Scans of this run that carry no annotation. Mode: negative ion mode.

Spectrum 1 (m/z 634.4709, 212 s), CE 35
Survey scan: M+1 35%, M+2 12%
[92.889, 4%]
[141.825, 4%]
[177.177, 5%]
[350.236, 18%]
[357.825, 4%]
[424.402, 4%]
[440.401, 4%]
[521.807, 5%]
[634.470, 100%]

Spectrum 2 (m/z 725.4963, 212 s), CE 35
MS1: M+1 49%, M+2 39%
[130.087, 12%]
[168.114, 8%]
[186.124, 9%]
[349.285, 7%]
[425.276, 10%]
[432.358, 42%]
[450.368, 41%]
[480.380, 14%]
[689.520, 100%]
[725.496, 53%]

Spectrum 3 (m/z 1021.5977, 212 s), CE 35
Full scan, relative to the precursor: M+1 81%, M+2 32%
[122.071, 7%]
[144.164, 7%]
[231.851, 8%]
[236.970, 9%]
[316.784, 8%]
[365.254, 8%]
[565.464, 8%]
[888.863, 8%]
[920.985, 11%]
[975.592, 100%]

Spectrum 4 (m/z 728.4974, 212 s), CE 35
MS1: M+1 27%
[112.985, 37%]
[130.088, 20%]
[364.114, 20%]
[401.405, 20%]
[433.361, 24%]
[629.232, 22%]
[663.591, 26%]
[690.528, 100%]
[692.532, 26%]
[692.653, 23%]

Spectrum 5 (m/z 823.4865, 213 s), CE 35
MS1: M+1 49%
[100.933, 71%]
[143.049, 36%]
[158.975, 100%]
[195.919, 38%]
[209.967, 39%]
[341.103, 40%]
[371.304, 45%]
[594.176, 43%]
[667.186, 49%]
[680.566, 47%]

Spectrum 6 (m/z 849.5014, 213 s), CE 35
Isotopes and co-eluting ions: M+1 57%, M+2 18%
[100.933, 73%]
[112.863, 4%]
[113.918, 4%]
[115.920, 60%]
[158.974, 100%]
[208.834, 7%]
[291.884, 7%]
[446.905, 7%]
[648.103, 7%]
[788.808, 7%]

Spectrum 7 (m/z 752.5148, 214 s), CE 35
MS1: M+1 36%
[115.975, 26%]
[121.020, 30%]
[192.230, 34%]
[230.881, 38%]
[254.222, 37%]
[390.946, 51%]
[538.024, 44%]
[591.124, 46%]
[689.521, 73%]
[752.518, 100%]

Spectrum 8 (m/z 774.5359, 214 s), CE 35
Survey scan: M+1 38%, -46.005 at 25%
[261.961, 12%]
[269.015, 14%]
[269.988, 13%]
[270.189, 14%]
[276.277, 13%]
[315.670, 12%]
[432.358, 40%]
[450.368, 35%]
[480.378, 36%]
[689.519, 100%]

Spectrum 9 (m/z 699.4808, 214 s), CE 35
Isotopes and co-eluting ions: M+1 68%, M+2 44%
[240.744, 24%]
[339.954, 30%]
[406.346, 33%]
[414.793, 24%]
[424.353, 27%]
[460.802, 24%]
[589.508, 23%]
[663.511, 100%]
[696.385, 27%]
[699.481, 57%]

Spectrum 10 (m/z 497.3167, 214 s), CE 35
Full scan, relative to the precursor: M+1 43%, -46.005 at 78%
[112.985, 27%]
[132.045, 11%]
[153.051, 11%]
[259.086, 15%]
[335.802, 11%]
[391.233, 18%]
[445.043, 11%]
[451.153, 10%]
[497.316, 100%]

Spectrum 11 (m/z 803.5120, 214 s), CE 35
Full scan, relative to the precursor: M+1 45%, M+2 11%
[112.985, 100%]
[151.840, 40%]
[160.045, 41%]
[160.988, 43%]
[244.865, 49%]
[257.776, 47%]
[344.102, 59%]
[358.855, 55%]
[393.929, 54%]
[796.385, 57%]

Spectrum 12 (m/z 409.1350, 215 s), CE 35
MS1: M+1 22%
[71.959, 28%]
[95.916, 78%]
[150.836, 27%]
[159.192, 26%]
[311.204, 69%]
[341.161, 40%]
[345.192, 100%]

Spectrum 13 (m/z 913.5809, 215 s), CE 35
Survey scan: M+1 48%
[108.062, 3%]
[110.085, 4%]
[113.023, 4%]
[257.153, 33%]
[415.916, 6%]
[605.382, 9%]
[651.754, 6%]
[721.494, 7%]
[913.580, 100%]

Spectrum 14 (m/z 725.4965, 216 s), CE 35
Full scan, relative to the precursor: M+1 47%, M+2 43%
[130.087, 9%]
[168.114, 8%]
[186.125, 7%]
[297.856, 5%]
[425.276, 7%]
[432.360, 42%]
[450.371, 41%]
[480.382, 9%]
[689.525, 100%]
[725.503, 51%]

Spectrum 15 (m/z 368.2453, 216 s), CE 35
[156.998, 19%]
[181.035, 20%]
[183.050, 23%]
[199.044, 17%]
[224.076, 47%]
[268.066, 18%]
[296.097, 53%]
[303.934, 14%]
[314.179, 13%]
[324.092, 100%]

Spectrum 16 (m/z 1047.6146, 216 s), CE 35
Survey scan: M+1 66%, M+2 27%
[107.048, 7%]
[201.123, 10%]
[262.282, 11%]
[335.735, 13%]
[425.499, 14%]
[555.830, 15%]
[578.305, 13%]
[967.933, 13%]
[1001.609, 100%]

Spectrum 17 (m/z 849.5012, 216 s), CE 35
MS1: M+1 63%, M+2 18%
[100.933, 72%]
[104.136, 10%]
[113.906, 10%]
[115.920, 47%]
[128.832, 11%]
[144.065, 12%]
[158.975, 100%]
[273.781, 15%]

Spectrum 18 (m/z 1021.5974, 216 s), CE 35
[122.109, 10%]
[157.038, 11%]
[215.962, 13%]
[238.146, 14%]
[246.138, 14%]
[557.400, 13%]
[643.009, 15%]
[901.183, 14%]
[958.114, 13%]
[975.593, 100%]

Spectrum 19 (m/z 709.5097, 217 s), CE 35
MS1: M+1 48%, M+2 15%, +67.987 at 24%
[94.964, 10%]
[112.986, 10%]
[158.975, 13%]
[295.140, 10%]
[341.029, 11%]
[349.804, 9%]
[393.842, 11%]
[421.364, 14%]
[664.512, 100%]

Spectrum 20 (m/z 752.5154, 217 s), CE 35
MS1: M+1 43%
[191.155, 83%]
[213.923, 95%]
[243.986, 79%]
[303.829, 85%]
[310.355, 89%]
[473.419, 76%]
[481.707, 76%]
[653.443, 80%]
[702.872, 95%]
[752.521, 100%]

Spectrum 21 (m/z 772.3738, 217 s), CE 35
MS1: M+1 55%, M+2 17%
[100.933, 54%]
[158.974, 100%]
[233.741, 35%]
[347.866, 30%]
[462.285, 73%]
[494.996, 34%]
[552.896, 38%]
[556.962, 35%]
[594.381, 73%]
[653.096, 33%]

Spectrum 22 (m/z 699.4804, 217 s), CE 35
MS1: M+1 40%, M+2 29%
[224.250, 11%]
[245.277, 13%]
[356.369, 15%]
[383.815, 13%]
[420.360, 24%]
[438.372, 38%]
[663.508, 100%]
[699.486, 64%]

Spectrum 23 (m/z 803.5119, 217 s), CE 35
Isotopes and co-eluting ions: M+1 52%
[112.985, 57%]
[118.871, 53%]
[120.932, 53%]
[138.883, 57%]
[164.798, 72%]
[212.150, 67%]
[370.181, 82%]
[416.999, 86%]
[475.538, 84%]
[488.679, 100%]

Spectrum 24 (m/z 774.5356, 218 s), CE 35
[137.987, 56%]
[162.096, 69%]
[199.882, 64%]
[333.118, 72%]
[345.785, 70%]
[472.723, 78%]
[487.026, 100%]
[528.351, 75%]
[604.282, 79%]
[609.319, 81%]

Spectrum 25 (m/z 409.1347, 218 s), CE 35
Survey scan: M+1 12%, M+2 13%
[95.916, 71%]
[159.906, 31%]
[223.835, 31%]
[286.284, 32%]
[311.203, 65%]
[313.218, 37%]
[341.161, 100%]
[345.191, 93%]
[398.854, 32%]

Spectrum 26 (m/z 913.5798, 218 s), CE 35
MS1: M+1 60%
[168.905, 2%]
[237.839, 2%]
[257.153, 16%]
[326.313, 2%]
[374.905, 2%]
[412.403, 2%]
[562.644, 2%]
[605.382, 6%]
[831.280, 2%]
[913.579, 100%]

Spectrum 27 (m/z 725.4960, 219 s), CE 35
[112.985, 14%]
[187.948, 12%]
[248.167, 12%]
[272.212, 12%]
[432.360, 39%]
[450.372, 36%]
[491.954, 14%]
[689.525, 100%]
[700.176, 15%]
[725.501, 51%]

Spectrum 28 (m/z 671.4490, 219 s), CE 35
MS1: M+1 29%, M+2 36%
[96.941, 16%]
[116.989, 16%]
[139.067, 17%]
[169.132, 17%]
[434.374, 34%]
[452.386, 31%]
[608.124, 21%]
[635.474, 100%]
[671.451, 31%]

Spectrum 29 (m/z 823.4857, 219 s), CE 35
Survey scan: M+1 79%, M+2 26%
[100.933, 96%]
[157.887, 27%]
[158.975, 100%]
[284.878, 25%]
[321.701, 32%]
[371.927, 29%]
[393.876, 28%]
[489.484, 29%]
[575.157, 33%]
[675.231, 32%]

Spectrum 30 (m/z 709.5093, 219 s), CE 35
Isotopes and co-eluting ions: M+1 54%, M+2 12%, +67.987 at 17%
[88.921, 15%]
[112.986, 15%]
[289.041, 13%]
[346.418, 12%]
[356.749, 15%]
[420.362, 17%]
[438.368, 18%]
[439.374, 24%]
[468.438, 13%]
[664.513, 100%]

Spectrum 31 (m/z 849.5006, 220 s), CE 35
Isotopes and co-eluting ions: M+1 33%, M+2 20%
[94.084, 33%]
[100.933, 67%]
[115.920, 73%]
[158.974, 100%]
[165.794, 43%]
[175.882, 51%]
[205.854, 54%]
[233.813, 54%]
[408.181, 70%]
[669.530, 64%]

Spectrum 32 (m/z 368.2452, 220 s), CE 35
[147.141, 13%]
[156.998, 14%]
[189.146, 10%]
[199.045, 21%]
[224.076, 41%]
[225.062, 12%]
[268.065, 15%]
[296.097, 55%]
[324.092, 100%]

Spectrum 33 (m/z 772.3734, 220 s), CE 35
[100.933, 99%]
[115.920, 65%]
[158.974, 100%]
[225.756, 47%]
[344.660, 51%]
[435.490, 49%]
[462.284, 79%]
[594.382, 92%]
[612.965, 55%]
[726.481, 93%]

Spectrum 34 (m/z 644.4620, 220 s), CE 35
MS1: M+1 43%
[85.932, 26%]
[162.953, 28%]
[304.912, 51%]
[410.316, 35%]
[506.433, 28%]
[508.327, 55%]
[598.454, 66%]
[644.461, 100%]

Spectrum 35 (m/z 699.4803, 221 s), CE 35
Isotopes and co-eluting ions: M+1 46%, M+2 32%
[420.362, 43%]
[438.370, 29%]
[623.426, 16%]
[648.036, 15%]
[663.509, 100%]
[699.486, 58%]

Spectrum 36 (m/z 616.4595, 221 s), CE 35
[150.185, 5%]
[350.236, 46%]
[375.238, 15%]
[453.975, 6%]
[462.284, 9%]
[480.296, 100%]
[482.784, 6%]
[554.312, 11%]
[570.346, 64%]
[616.460, 51%]

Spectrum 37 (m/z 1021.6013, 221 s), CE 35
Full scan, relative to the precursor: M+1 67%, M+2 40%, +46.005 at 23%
[182.141, 13%]
[185.942, 12%]
[208.144, 13%]
[270.057, 15%]
[400.961, 14%]
[562.869, 18%]
[684.300, 24%]
[975.597, 100%]

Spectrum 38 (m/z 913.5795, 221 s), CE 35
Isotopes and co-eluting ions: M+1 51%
[257.154, 29%]
[277.179, 5%]
[281.053, 5%]
[437.983, 5%]
[559.400, 7%]
[569.326, 5%]
[605.380, 12%]
[695.425, 5%]
[838.102, 5%]
[913.580, 100%]

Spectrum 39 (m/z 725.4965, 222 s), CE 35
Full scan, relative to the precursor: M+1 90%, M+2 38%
[153.018, 18%]
[168.920, 21%]
[252.786, 17%]
[432.362, 23%]
[446.375, 28%]
[648.212, 15%]
[679.520, 47%]
[689.526, 100%]
[700.139, 15%]
[725.503, 43%]

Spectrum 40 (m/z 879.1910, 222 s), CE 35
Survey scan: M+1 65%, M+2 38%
[118.097, 39%]
[143.010, 41%]
[156.012, 45%]
[207.212, 46%]
[223.027, 100%]
[263.816, 55%]
[312.196, 54%]
[317.012, 66%]
[357.017, 63%]
[611.011, 55%]

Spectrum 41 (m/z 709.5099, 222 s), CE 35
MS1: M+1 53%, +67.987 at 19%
[123.858, 26%]
[203.965, 28%]
[406.435, 31%]
[481.034, 37%]
[548.512, 31%]
[599.573, 29%]
[664.515, 100%]

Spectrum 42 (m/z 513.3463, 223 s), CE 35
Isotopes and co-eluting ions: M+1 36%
[74.970, 19%]
[84.915, 18%]
[116.050, 28%]
[294.698, 17%]
[368.295, 30%]
[375.934, 19%]
[513.347, 100%]

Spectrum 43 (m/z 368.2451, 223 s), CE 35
[71.099, 12%]
[90.055, 10%]
[155.002, 12%]
[199.045, 24%]
[224.076, 57%]
[268.066, 18%]
[296.097, 33%]
[319.382, 12%]
[324.092, 100%]
[366.393, 12%]

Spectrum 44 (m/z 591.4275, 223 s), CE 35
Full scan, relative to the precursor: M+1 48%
[112.968, 12%]
[178.824, 15%]
[196.019, 14%]
[257.211, 100%]
[333.208, 19%]
[591.427, 26%]

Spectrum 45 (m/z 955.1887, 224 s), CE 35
[223.027, 95%]
[251.187, 96%]
[265.014, 79%]
[354.705, 89%]
[418.146, 100%]
[458.761, 85%]
[462.901, 100%]
[555.601, 90%]
[676.930, 88%]
[887.355, 91%]

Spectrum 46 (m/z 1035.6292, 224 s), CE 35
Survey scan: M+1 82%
[117.002, 14%]
[169.974, 20%]
[201.794, 19%]
[282.065, 22%]
[287.289, 20%]
[362.761, 20%]
[747.106, 27%]
[945.602, 47%]
[989.627, 100%]

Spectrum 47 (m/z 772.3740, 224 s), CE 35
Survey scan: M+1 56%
[100.933, 75%]
[115.920, 31%]
[158.975, 100%]
[254.019, 29%]
[299.739, 32%]
[429.872, 39%]
[462.283, 48%]
[594.381, 96%]
[703.935, 36%]
[738.777, 33%]

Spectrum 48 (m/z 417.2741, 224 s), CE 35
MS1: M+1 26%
[145.070, 95%]
[153.807, 85%]
[197.242, 100%]
[290.775, 79%]
[313.182, 83%]
[359.274, 95%]

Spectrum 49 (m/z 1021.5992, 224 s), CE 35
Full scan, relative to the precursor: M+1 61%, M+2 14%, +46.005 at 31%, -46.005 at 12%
[262.280, 8%]
[297.335, 8%]
[524.423, 9%]
[749.987, 8%]
[756.335, 8%]
[942.327, 9%]
[975.594, 100%]

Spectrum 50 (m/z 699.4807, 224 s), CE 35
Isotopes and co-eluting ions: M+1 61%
[134.030, 68%]
[144.027, 69%]
[219.037, 60%]
[300.037, 82%]
[322.162, 66%]
[615.629, 63%]
[663.505, 100%]

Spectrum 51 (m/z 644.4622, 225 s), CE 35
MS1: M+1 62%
[108.054, 34%]
[158.056, 34%]
[208.896, 32%]
[304.914, 38%]
[464.258, 34%]
[508.325, 74%]
[598.375, 49%]
[598.460, 37%]
[623.018, 33%]
[644.462, 100%]

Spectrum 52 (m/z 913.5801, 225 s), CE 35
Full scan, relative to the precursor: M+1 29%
[257.153, 20%]
[294.877, 14%]
[358.007, 14%]
[372.376, 15%]
[425.680, 14%]
[449.739, 15%]
[460.953, 15%]
[592.631, 16%]
[615.109, 16%]
[913.580, 100%]

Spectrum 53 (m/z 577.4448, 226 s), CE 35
[97.089, 36%]
[122.987, 34%]
[174.955, 66%]
[215.022, 37%]
[219.175, 78%]
[249.311, 38%]
[304.913, 100%]
[470.881, 36%]
[503.232, 39%]
[533.457, 75%]

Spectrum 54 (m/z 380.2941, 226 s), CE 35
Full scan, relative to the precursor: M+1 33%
[85.896, 2%]
[89.073, 2%]
[116.049, 2%]
[170.060, 3%]
[276.159, 2%]
[380.294, 100%]

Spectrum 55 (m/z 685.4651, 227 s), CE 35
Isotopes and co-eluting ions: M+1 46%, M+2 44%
[112.985, 11%]
[130.086, 11%]
[270.218, 13%]
[434.373, 46%]
[452.384, 49%]
[482.396, 19%]
[639.413, 9%]
[640.113, 9%]
[649.489, 100%]
[685.464, 46%]

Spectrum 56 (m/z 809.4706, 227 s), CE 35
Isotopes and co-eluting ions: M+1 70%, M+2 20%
[100.933, 63%]
[115.920, 30%]
[158.974, 100%]
[191.957, 14%]
[352.199, 14%]
[393.798, 15%]
[408.702, 14%]
[416.832, 15%]
[488.157, 15%]
[660.984, 16%]

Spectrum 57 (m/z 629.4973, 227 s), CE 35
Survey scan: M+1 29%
[180.168, 4%]
[290.091, 3%]
[439.412, 5%]
[629.497, 100%]

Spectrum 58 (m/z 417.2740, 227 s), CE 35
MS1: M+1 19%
[84.009, 95%]
[197.110, 78%]
[214.981, 74%]
[319.817, 100%]
[339.387, 85%]

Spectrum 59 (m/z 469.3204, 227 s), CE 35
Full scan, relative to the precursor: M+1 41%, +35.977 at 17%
[78.982, 8%]
[112.985, 15%]
[116.050, 36%]
[215.257, 10%]
[256.182, 10%]
[333.072, 16%]
[352.263, 34%]
[423.122, 15%]
[441.265, 9%]
[469.321, 100%]

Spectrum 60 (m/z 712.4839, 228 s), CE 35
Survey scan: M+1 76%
[90.124, 85%]
[100.934, 97%]
[140.149, 76%]
[147.019, 77%]
[157.032, 80%]
[456.998, 100%]
[712.486, 95%]

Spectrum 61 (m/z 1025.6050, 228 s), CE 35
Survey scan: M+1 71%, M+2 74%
[182.903, 9%]
[323.997, 12%]
[334.702, 13%]
[418.206, 12%]
[426.521, 11%]
[493.850, 13%]
[573.982, 12%]
[694.236, 15%]
[945.605, 38%]
[989.628, 100%]

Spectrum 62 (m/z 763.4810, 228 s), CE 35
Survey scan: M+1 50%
[112.852, 8%]
[112.985, 100%]
[138.121, 9%]
[148.912, 10%]
[233.938, 10%]
[248.960, 11%]
[365.156, 11%]
[627.519, 57%]
[717.566, 36%]
[758.830, 12%]

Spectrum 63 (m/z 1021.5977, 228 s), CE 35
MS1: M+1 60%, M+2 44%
[106.041, 11%]
[115.982, 11%]
[121.128, 13%]
[228.775, 15%]
[282.798, 18%]
[472.508, 18%]
[482.383, 21%]
[975.591, 100%]
[1012.404, 22%]

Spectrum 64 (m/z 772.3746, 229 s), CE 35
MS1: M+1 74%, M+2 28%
[100.933, 75%]
[158.974, 100%]
[279.772, 50%]
[322.356, 51%]
[390.356, 45%]
[462.284, 74%]
[594.378, 100%]
[625.884, 54%]
[645.442, 55%]
[675.139, 50%]

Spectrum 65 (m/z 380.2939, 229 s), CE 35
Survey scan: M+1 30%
[116.050, 2%]
[143.037, 2%]
[157.052, 2%]
[170.060, 3%]
[240.139, 1%]
[272.884, 1%]
[380.294, 100%]

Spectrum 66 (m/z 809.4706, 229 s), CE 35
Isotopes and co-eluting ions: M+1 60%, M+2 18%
[95.075, 35%]
[100.933, 100%]
[101.933, 57%]
[158.975, 88%]
[160.138, 52%]
[399.732, 59%]
[501.659, 76%]
[538.217, 65%]
[631.480, 84%]

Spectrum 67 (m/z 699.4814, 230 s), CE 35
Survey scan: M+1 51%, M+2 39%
[99.030, 11%]
[105.007, 13%]
[116.072, 13%]
[355.090, 12%]
[413.997, 14%]
[434.377, 38%]
[452.386, 27%]
[523.147, 13%]
[663.509, 100%]
[699.487, 36%]

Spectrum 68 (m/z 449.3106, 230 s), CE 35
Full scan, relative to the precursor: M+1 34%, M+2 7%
[100.731, 18%]
[140.356, 20%]
[156.501, 19%]
[173.400, 39%]
[173.410, 100%]
[182.542, 20%]
[189.438, 19%]
[277.147, 18%]
[295.648, 20%]
[383.352, 57%]

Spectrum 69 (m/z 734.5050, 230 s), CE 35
[179.045, 12%]
[196.200, 13%]
[201.928, 13%]
[238.114, 14%]
[264.919, 14%]
[434.373, 34%]
[452.384, 48%]
[482.393, 27%]
[649.488, 100%]
[707.977, 17%]

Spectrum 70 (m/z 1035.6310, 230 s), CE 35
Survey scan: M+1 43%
[100.928, 18%]
[117.970, 15%]
[148.881, 21%]
[214.841, 23%]
[309.156, 23%]
[322.785, 27%]
[331.898, 30%]
[639.614, 25%]
[876.922, 28%]
[989.620, 100%]

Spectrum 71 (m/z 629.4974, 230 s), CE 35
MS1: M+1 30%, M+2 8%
[85.881, 88%]
[190.199, 86%]
[210.068, 79%]
[236.027, 75%]
[374.158, 85%]
[384.968, 100%]
[387.066, 77%]
[387.904, 84%]
[440.416, 89%]
[512.290, 89%]

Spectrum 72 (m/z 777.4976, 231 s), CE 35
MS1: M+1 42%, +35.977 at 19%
[112.985, 100%]
[121.037, 18%]
[127.868, 19%]
[153.910, 23%]
[160.812, 22%]
[161.089, 22%]
[171.844, 24%]
[232.257, 28%]
[305.110, 32%]
[516.860, 30%]

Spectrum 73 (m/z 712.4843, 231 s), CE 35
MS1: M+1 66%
[206.159, 73%]
[226.824, 78%]
[395.980, 91%]
[411.033, 75%]
[440.891, 93%]
[563.015, 80%]
[589.201, 74%]
[624.413, 73%]
[666.517, 100%]
[712.484, 75%]

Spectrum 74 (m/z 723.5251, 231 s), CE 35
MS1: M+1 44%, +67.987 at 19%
[103.965, 8%]
[130.087, 9%]
[190.961, 9%]
[274.859, 9%]
[346.854, 9%]
[420.361, 40%]
[438.371, 44%]
[468.380, 17%]
[605.627, 9%]
[677.525, 100%]

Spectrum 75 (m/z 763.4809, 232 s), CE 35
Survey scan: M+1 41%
[95.050, 9%]
[98.886, 9%]
[102.082, 8%]
[112.985, 98%]
[407.113, 15%]
[521.989, 19%]
[560.328, 16%]
[627.518, 100%]
[686.460, 21%]
[717.568, 69%]

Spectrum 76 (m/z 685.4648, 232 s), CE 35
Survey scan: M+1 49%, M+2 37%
[112.985, 5%]
[130.087, 4%]
[168.113, 6%]
[282.279, 6%]
[383.227, 6%]
[434.373, 30%]
[452.384, 30%]
[482.395, 15%]
[649.488, 100%]
[685.465, 58%]

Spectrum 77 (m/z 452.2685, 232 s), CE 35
[84.203, 10%]
[107.479, 11%]
[133.579, 9%]
[161.722, 9%]
[161.873, 10%]
[173.408, 100%]
[177.673, 9%]
[337.520, 9%]
[384.354, 17%]
[392.620, 9%]

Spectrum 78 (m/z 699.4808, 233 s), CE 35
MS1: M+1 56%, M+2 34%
[116.072, 10%]
[168.114, 9%]
[215.140, 5%]
[282.281, 7%]
[397.246, 6%]
[434.376, 31%]
[452.387, 33%]
[482.398, 13%]
[663.509, 100%]
[699.486, 76%]

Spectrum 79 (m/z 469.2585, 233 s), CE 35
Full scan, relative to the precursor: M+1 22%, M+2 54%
[71.901, 43%]
[112.985, 74%]
[116.050, 44%]
[193.209, 40%]
[231.774, 49%]
[333.071, 100%]
[360.667, 56%]
[367.191, 50%]
[377.945, 44%]
[423.121, 65%]

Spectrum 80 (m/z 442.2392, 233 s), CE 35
[116.046, 100%]
[146.163, 81%]
[244.143, 81%]
[277.120, 96%]
[278.229, 86%]
[284.157, 83%]
[331.265, 94%]
[425.997, 95%]

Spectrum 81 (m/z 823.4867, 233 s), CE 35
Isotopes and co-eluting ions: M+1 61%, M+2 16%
[94.056, 4%]
[100.933, 71%]
[115.920, 48%]
[120.129, 6%]
[153.126, 6%]
[158.975, 100%]
[203.056, 7%]
[211.214, 8%]
[690.226, 9%]

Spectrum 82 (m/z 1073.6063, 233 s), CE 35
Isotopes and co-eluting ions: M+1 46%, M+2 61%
[153.987, 16%]
[391.065, 15%]
[408.432, 17%]
[464.205, 16%]
[653.162, 18%]
[721.008, 18%]
[729.597, 20%]
[796.180, 18%]
[993.601, 26%]
[1037.629, 100%]

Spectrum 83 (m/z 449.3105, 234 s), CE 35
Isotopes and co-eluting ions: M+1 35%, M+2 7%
[81.043, 14%]
[107.011, 15%]
[125.918, 13%]
[337.346, 32%]
[383.352, 100%]
[410.778, 17%]

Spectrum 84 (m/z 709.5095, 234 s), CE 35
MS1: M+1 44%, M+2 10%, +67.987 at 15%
[116.072, 7%]
[168.115, 5%]
[186.125, 4%]
[215.140, 3%]
[351.303, 3%]
[397.247, 6%]
[434.376, 29%]
[452.387, 24%]
[482.398, 10%]
[663.509, 100%]

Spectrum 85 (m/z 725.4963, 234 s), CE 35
[116.072, 11%]
[168.114, 9%]
[186.125, 7%]
[397.247, 11%]
[460.393, 35%]
[478.403, 34%]
[508.415, 14%]
[595.787, 7%]
[689.525, 100%]
[725.502, 58%]

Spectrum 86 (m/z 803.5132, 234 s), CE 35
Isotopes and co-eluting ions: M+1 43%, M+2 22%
[112.985, 100%]
[139.006, 36%]
[158.911, 25%]
[175.871, 22%]
[192.216, 25%]
[209.968, 23%]
[359.420, 31%]
[393.828, 26%]
[445.446, 28%]
[676.605, 32%]

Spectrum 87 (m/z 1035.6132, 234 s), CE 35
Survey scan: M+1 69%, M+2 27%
[130.061, 3%]
[162.055, 3%]
[365.160, 3%]
[528.379, 4%]
[554.238, 4%]
[657.436, 6%]
[697.333, 5%]
[822.513, 4%]
[860.549, 3%]
[989.607, 100%]

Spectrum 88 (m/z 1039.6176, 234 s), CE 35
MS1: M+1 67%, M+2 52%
[101.066, 7%]
[103.139, 8%]
[103.143, 8%]
[286.090, 12%]
[959.619, 27%]
[993.620, 18%]
[1003.645, 100%]

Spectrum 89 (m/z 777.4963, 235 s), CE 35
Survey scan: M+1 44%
[112.985, 100%]
[120.877, 15%]
[172.995, 19%]
[241.286, 17%]
[323.987, 17%]
[345.170, 21%]
[400.372, 19%]
[459.700, 21%]
[557.996, 22%]
[636.346, 21%]

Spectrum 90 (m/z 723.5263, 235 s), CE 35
[84.914, 21%]
[98.103, 25%]
[157.945, 20%]
[267.841, 19%]
[350.899, 22%]
[361.005, 22%]
[361.226, 21%]
[420.360, 22%]
[642.938, 23%]
[677.526, 100%]

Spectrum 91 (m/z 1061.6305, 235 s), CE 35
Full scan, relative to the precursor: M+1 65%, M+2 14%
[264.977, 8%]
[354.742, 7%]
[410.466, 8%]
[491.567, 7%]
[517.085, 8%]
[627.574, 7%]
[716.956, 8%]
[816.224, 9%]
[1015.623, 100%]
[1031.412, 8%]

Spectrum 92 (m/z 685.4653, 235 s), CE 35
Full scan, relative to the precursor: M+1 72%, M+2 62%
[372.223, 16%]
[434.140, 16%]
[434.375, 32%]
[452.384, 38%]
[485.343, 17%]
[507.319, 19%]
[648.204, 17%]
[649.486, 100%]
[685.465, 43%]

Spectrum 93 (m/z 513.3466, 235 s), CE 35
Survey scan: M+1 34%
[94.980, 3%]
[116.050, 49%]
[132.045, 10%]
[144.045, 4%]
[146.060, 4%]
[149.931, 3%]
[368.207, 3%]
[368.294, 11%]
[396.289, 100%]
[513.347, 88%]

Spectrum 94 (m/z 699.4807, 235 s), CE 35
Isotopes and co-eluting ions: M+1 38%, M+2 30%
[116.072, 8%]
[168.114, 7%]
[186.125, 7%]
[282.280, 6%]
[397.246, 10%]
[434.376, 31%]
[452.387, 38%]
[482.398, 13%]
[663.509, 100%]
[699.486, 65%]

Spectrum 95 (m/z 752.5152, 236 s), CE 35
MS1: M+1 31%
[110.062, 56%]
[254.776, 76%]
[298.238, 76%]
[343.836, 79%]
[560.370, 86%]
[708.062, 100%]

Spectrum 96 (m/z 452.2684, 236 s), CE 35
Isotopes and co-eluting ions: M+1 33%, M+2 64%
[91.046, 36%]
[125.929, 42%]
[250.934, 34%]
[311.780, 42%]
[332.691, 38%]
[334.411, 43%]
[371.407, 41%]
[384.355, 100%]
[390.014, 35%]

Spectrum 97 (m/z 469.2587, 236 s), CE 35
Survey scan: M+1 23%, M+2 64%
[85.118, 33%]
[112.985, 29%]
[114.964, 33%]
[216.237, 31%]
[283.946, 34%]
[299.988, 27%]
[330.656, 28%]
[333.072, 73%]
[371.184, 28%]
[423.122, 100%]

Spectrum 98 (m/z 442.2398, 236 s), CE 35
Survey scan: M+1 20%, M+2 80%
[86.001, 80%]
[97.853, 76%]
[156.178, 92%]
[191.054, 94%]
[195.146, 100%]
[213.894, 100%]
[269.872, 97%]
[298.081, 98%]

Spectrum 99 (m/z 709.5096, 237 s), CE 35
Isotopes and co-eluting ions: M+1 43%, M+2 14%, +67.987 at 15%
[116.072, 6%]
[168.115, 5%]
[171.150, 3%]
[284.235, 3%]
[351.301, 4%]
[397.247, 6%]
[434.377, 23%]
[452.387, 26%]
[482.398, 9%]
[663.509, 100%]

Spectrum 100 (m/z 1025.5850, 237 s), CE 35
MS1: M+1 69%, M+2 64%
[222.958, 3%]
[236.103, 5%]
[391.727, 3%]
[517.433, 3%]
[528.378, 5%]
[657.435, 6%]
[822.515, 5%]
[858.575, 4%]
[989.607, 100%]
[1025.583, 15%]

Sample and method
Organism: Homo sapiens
MS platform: Obitrap ID-X Tribrid
Run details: time: 834 days post-mortem; method: HILIC, negative ESI, metabolomics; decomposition stage: Skeletonised; clinical group: deceased body donor; material: tibial bone
Project: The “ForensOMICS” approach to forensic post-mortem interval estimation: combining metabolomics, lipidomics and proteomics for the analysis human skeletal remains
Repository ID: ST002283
